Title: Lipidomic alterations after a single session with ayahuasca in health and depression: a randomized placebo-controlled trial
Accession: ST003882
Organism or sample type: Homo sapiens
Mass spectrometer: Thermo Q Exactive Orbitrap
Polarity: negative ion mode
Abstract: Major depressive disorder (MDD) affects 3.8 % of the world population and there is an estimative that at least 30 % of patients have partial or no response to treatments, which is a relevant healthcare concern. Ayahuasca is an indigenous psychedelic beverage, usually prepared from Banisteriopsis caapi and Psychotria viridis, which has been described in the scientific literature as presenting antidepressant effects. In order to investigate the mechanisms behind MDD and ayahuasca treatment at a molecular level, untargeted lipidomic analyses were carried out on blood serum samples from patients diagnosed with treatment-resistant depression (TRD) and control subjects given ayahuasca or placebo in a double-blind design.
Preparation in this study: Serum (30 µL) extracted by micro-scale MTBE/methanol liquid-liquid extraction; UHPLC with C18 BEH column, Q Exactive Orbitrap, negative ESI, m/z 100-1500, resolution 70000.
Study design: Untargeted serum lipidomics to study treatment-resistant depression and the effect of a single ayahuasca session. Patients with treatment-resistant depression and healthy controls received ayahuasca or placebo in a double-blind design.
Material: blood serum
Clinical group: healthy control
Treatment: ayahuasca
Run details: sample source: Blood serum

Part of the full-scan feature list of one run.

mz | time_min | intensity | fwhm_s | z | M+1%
375.2023 | 13.45 | 1.6e5 | 4 | - | -
219.9990 | 13.46 | 3.8e5 | 20 | - | -
221.9994 | 13.46 | 3.6e5 | 23 | - | -
748.9190 | 13.46 | 3.4e5 | 11 | - | -
814.9439 | 13.46 | 3.3e5 | 8 | - | -
383.0142 | 13.46 | 3.1e5 | 18 | - | -
256.9459 | 13.46 | 3.0e5 | 11 | - | -
514.3043 | 13.46 | 2.0e5 | 8 | - | -
652.9320 | 13.46 | 2.0e5 | 7 | - | -
704.0074 | 13.46 | 1.9e5 | 6 | - | -
590.9388 | 13.48 | 4.1e5 | 9 | - | -
830.9201 | 13.48 | 4.0e5 | 8 | - | -
732.9459 | 13.48 | 3.9e5 | 10 | 1 | 63
508.9368 | 13.48 | 3.9e5 | 4 | - | -
751.5686 | 13.48 | 3.6e5 | 11 | - | -
157.0355 | 13.48 | 3.5e5 | 14 | - | -
336.9662 | 13.48 | 3.5e5 | 18 | - | -
503.0252 | 13.48 | 2.6e5 | 4 | - | -
700.9797 | 13.48 | 2.4e5 | 6 | - | -
407.1840 | 13.48 | 2.2e5 | 9 | - | -
860.9939 | 13.48 | 1.8e5 | 12 | - | -
419.2288 | 13.48 | 1.8e5 | 15 | - | -
382.9815 | 13.48 | 1.8e5 | 15 | - | -
285.0332 | 13.48 | 1.8e5 | 13 | - | -
352.9180 | 13.48 | 1.7e5 | 6 | - | -
739.9610 | 13.48 | 1.6e5 | 7 | - | -
189.9796 | 13.49 | 3.1e5 | 25 | - | -
188.0104 | 13.49 | 2.9e5 | 9 | - | -
658.9521 | 13.49 | 2.4e5 | 9 | - | -
912.9206 | 13.49 | 1.8e5 | 7 | - | -
779.5901 | 13.50 | 4.1e5 | 6 | - | -
389.0766 | 13.50 | 3.1e5 | 29 | - | -
687.5725 | 13.50 | 2.8e5 | 12 | - | -
172.1423 | 13.50 | 2.5e5 | 16 | - | -
572.9439 | 13.50 | 2.3e5 | 7 | - | -
365.1374 | 13.50 | 2.2e5 | 9 | - | -
403.1976 | 13.50 | 2.0e5 | 8 | - | -
188.0051 | 13.50 | 1.9e5 | 9 | - | -
117.0557 | 13.50 | 1.9e5 | 6 | - | -
936.9790 | 13.50 | 1.6e5 | 12 | - | -
